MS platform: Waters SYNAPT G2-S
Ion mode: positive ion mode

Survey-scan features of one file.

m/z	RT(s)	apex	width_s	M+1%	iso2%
438.8246	1072	3.3e2	31	-	-
411.8030	1072	3.1e2	36	-	-
539.2863	1075	8.4e2	59	-	-
308.8727	1075	8.4e2	28	-	-
697.2409	1075	6.0e2	104	-	-
369.8229	1075	5.0e2	31	-	-
392.8246	1075	4.5e2	44	-	-
135.0033	1075	3.8e2	16	-	-
323.8342	1075	3.4e2	48	-	-
507.7565	1075	3.3e2	56	-	-
461.7779	1075	3.1e2	51	-	-
464.7469	1075	3.0e2	20	-	-
262.8656	1079	5.1e2	41	-	-
570.2216	1079	4.9e2	44	-	-
336.8592	1079	3.1e2	53	-	-
424.8962	1079	2.8e2	64	-	-
574.2135	1079	2.6e2	43	-	-
494.7431	1079	2.1e2	25	-	-
318.8541	1083	7.8e2	25	-	-
367.8349	1083	6.2e2	28	-	-
330.8499	1083	5.6e2	40	-	-
363.8627	1083	5.6e2	232	-	-
554.2362	1083	5.2e2	48	-	-
576.2245	1083	4.7e2	15	-	-
341.8295	1083	4.4e2	56	-	-
492.7736	1083	4.3e2	56	-	-
477.7791	1083	3.5e2	36	-	-
331.8381	1083	2.8e2	28	-	-
637.1942	1083	2.4e2	71	-	-
451.7486	1083	2.3e2	53	-	-
419.7803	1087	5.3e2	68	-	-
391.8183	1087	4.9e2	28	-	-
712.2132	1087	4.8e2	64	-	-
412.7574	1087	3.2e2	23	-	-
429.7670	1087	3.0e2	28	-	-
430.8080	1087	3.0e2	36	-	-
475.7758	1087	2.9e2	43	-	-
448.7772	1087	2.6e2	53	-	-
468.7885	1087	2.0e2	28	-	-
385.8465	1091	8.3e2	61	-	-
437.8153	1091	5.2e2	101	-	-
362.9253	1091	5.0e2	72	-	-
428.0350	1091	3.9e2	59	-	-
462.7822	1091	3.5e2	48	-	-
214.9168	1091	3.2e2	40	-	-
551.2038	1091	3.0e2	25	-	-
592.2013	1091	2.8e2	64	-	-
593.2115	1091	2.4e2	48	-	-
644.2321	1091	2.2e2	36	-	-
464.2624	1095	4.7e2	36	-	-
387.8391	1095	4.5e2	76	-	-
536.2648	1095	3.7e2	148	-	-
388.8402	1095	2.7e2	44	-	-
434.7457	1095	2.4e2	28	-	-
467.8169	1100	2.7e2	41	-	-
696.2361	1103	1.5e3	36	-	-
369.8273	1103	6.9e2	69	-	-
409.8140	1103	4.7e2	97	-	-
340.8448	1103	4.1e2	31	-	-
459.7615	1103	3.9e2	84	-	-
577.2378	1103	3.9e2	67	-	-
269.8747	1103	3.7e2	80	-	-
386.8070	1103	3.7e2	23	-	-
434.7763	1103	3.4e2	104	-	-
489.7363	1103	2.7e2	40	-	-
315.8587	1103	2.7e2	31	-	-
402.8094	1106	9.0e2	48	-	-
345.8531	1106	5.2e2	87	-	-
555.2442	1106	5.1e2	72	-	-
403.8059	1106	5.0e2	31	-	-
308.8597	1106	4.4e2	97	-	-
477.7699	1106	3.4e2	41	-	-
509.7461	1106	3.1e2	112	-	-
441.7930	1106	2.9e2	61	-	-
352.8336	1106	2.6e2	33	-	-
376.8075	1106	2.5e2	25	-	-
531.7578	1106	2.5e2	35	-	-
309.8650	1111	6.8e2	28	-	-
407.8159	1111	6.3e2	67	-	-
371.8287	1111	4.2e2	123	-	-
355.8038	1111	4.0e2	40	-	-
461.7685	1111	3.9e2	80	-	-
375.8117	1111	3.8e2	52	-	-
319.8477	1111	3.4e2	41	-	-
386.7970	1111	3.1e2	132	-	-
391.8245	1111	2.5e2	16	-	-
385.7954	1111	2.1e2	43	-	-
551.7035	1111	1.8e2	35	-	-
392.8094	1115	5.0e2	64	-	-
396.7952	1115	4.5e2	56	-	-
501.7611	1115	3.4e2	16	-	-
385.8341	1119	5.4e2	76	-	-
373.8157	1119	5.2e2	92	-	-
463.2647	1119	5.0e2	80	-	-
334.8165	1119	4.6e2	36	-	-
438.8274	1119	4.1e2	64	-	-
464.7724	1119	3.8e2	33	-	-
357.8058	1119	3.7e2	28	-	-
375.8429	1119	3.3e2	41	-	-
562.2610	1119	2.9e2	28	-	-
